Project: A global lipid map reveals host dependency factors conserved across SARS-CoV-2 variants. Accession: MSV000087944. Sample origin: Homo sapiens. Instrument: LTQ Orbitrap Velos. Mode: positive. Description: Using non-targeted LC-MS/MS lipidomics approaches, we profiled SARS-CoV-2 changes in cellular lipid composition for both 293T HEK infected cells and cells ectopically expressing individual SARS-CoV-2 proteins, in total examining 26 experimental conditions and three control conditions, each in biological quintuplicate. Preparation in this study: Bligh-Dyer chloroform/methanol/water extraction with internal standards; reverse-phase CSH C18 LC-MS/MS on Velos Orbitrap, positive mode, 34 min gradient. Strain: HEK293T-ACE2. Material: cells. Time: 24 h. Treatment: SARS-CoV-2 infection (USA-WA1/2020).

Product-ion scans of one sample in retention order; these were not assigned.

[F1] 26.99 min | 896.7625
strong (>30%): 879.7713 878.8956 551.5394 550.5515 549.5034
medium (5-30%): 877.9171 651.5677 650.5936 625.5182 624.6119 623.5853 622.5699 599.5049 597.5195 596.5118 312.3298 311.2141
weak (<5%): 861.8206 860.9019 837.9762 836.8685 601.5815 573.5162 313.2838 294.1621 293.2561

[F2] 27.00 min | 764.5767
strong (>30%): 746.6429 745.7005
medium (5-30%): 747.6365 729.8771 729.1194 728.2015 718.6133 706.6954 704.6734 703.6916 701.7684 700.8107 675.7982 664.5205
weak (<5%): 754.6029 730.7931 705.7734 702.7008 693.8345 690.6965 686.8965 663.1714 650.5360 646.0304 634.5612 622.5883 618.5709 596.3752 578.4005 574.3582 572.6496 562.0673 536.6764 500.4715 339.2931 247.2433

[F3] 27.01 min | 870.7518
strong (>30%): 853.7957 853.0352 599.5125 525.5263 524.5342
medium (5-30%): 851.8898 835.8553 810.8705 625.5515 624.5587 597.5190 596.5538 575.5567 573.5589 571.4448 549.5010 547.4239 523.5422 311.2737
weak (<5%): 834.8221 833.8590 829.0114 812.8504 782.7748 627.5759 601.5601 595.6034 521.5773 313.2543 312.2074 294.3032

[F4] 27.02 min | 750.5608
strong (>30%): 733.5453 732.6619 731.6865
medium (5-30%): 715.6473 714.5090 713.6345 697.5898 692.5787 691.5994 690.6621 689.9570 689.0588 687.7971 686.8400 676.5583 675.5879 673.7006 663.5642 662.6691 650.5746 649.6349 631.6357 364.2446
weak (<5%): 706.7908 685.7122 672.6298 654.6087 620.5481 591.6614 558.0740 549.6459 486.4278 475.5680 390.3236 387.3309 191.1383

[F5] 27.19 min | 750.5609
strong (>30%): 733.6757 732.6792 731.7963 714.7903 690.6898
medium (5-30%): 731.0389 718.5584 715.5934 714.0131 707.7539 704.8987 696.0262 689.8099 687.8992 676.6093 675.7711 675.0248 672.6960 663.5215 662.6948 651.5138 637.5592 620.6060 617.9102 607.5630 560.5630 558.5694 505.4777 483.3815 464.5496 453.4953 364.3047
weak (<5%): 741.1296 692.6430 639.7368 567.5757

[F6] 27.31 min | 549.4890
strong (>30%): 549.4862 135.1173 123.1172 121.1016 109.1015 97.1014 95.0858
medium (5-30%): 265.2530 247.2433 239.2379 237.2221 219.2115 211.2064 163.1488 151.1487 149.1329 137.1329 125.1327 111.1171 111.0809 107.0858 93.0701
weak (<5%): 531.5200 313.2749 264.2683 221.2282 193.1957 177.1647 165.1642 153.1279 139.1122 127.1122 125.0965 113.0962 99.0806 97.0651

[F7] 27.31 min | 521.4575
strong (>30%): 521.4548 109.1015 95.0857
medium (5-30%): 265.2749 265.2505 264.2696 237.2222 219.2116 211.2063 183.1750 165.1641 151.1487 149.1330 137.1330 135.1173 125.1327 123.1172 121.1015 111.1171 107.0858 97.1014
weak (<5%): 285.2442 283.2811 282.2797 247.2428 239.2365 193.1956 191.1802 163.1489 139.1121 127.1128 125.0962 111.0806 99.0808 97.0650 93.0700

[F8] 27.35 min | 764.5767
strong (>30%): 747.6282 746.6686 745.7360
medium (5-30%): 729.6105 728.6400 707.2272 706.4592 704.6189 676.7864 668.7159 634.5822 631.9459
weak (<5%): 722.9960 721.6790 719.9078 718.6752 705.6110 703.6904 702.8388 701.6958 695.7541 687.0861 675.7927 664.5477 641.8649 621.7485 616.6375 586.5634 578.2025 576.5641 574.5406 531.1022 510.4439 434.1544 404.3773 250.2173

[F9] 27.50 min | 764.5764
strong (>30%): 747.5958 746.6744 745.7078
medium (5-30%): 729.7054 728.6027 718.7925 706.7224 705.7751 704.6818 665.1431 623.5476 589.9521 576.6089
weak (<5%): 738.1432 717.9526 716.7955 701.8130 699.9137 693.8320 686.7935 686.0474 676.5914 673.5296 668.7875 663.6943 661.6635 643.8128 604.6084 598.4017 532.5065 520.4587 491.5576 467.3276 368.0292 217.2071 157.1172

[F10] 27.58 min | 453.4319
strong (>30%): 435.3697 297.2318 197.1488
medium (5-30%): 417.4177 407.4065 393.3074 323.2269 309.1559 239.1901 179.1409 141.0787 137.1352 123.1370 99.0612
weak (<5%): 436.2314 395.4478 391.3290 379.3002 375.3950 365.3603 339.2256 295.2875 267.1803 257.2962 211.1767 193.2074 151.0397 113.1408 111.0641

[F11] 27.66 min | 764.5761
strong (>30%): 747.7244 746.6431
medium (5-30%): 745.6854 729.6061 728.5831 706.7805 705.8019 704.7806 704.0596 702.7541 690.7771 662.5858 646.6125
weak (<5%): 727.7190 722.3655 718.8010 716.2032 711.8208 710.8616 689.7910 686.6891 676.5801 650.8002 634.5170 633.8344 617.4073 602.7310 576.4167 561.5507 551.5940 535.7228 532.5431 518.4518 434.4054 332.2947 251.1986

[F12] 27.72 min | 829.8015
strong (>30%): 570.5490 523.4738
medium (5-30%): 272.2975 225.2221 95.0858
weak (<5%): 299.2587 254.2868 135.1174 123.1173 121.1015 111.1174 109.1015 97.1018
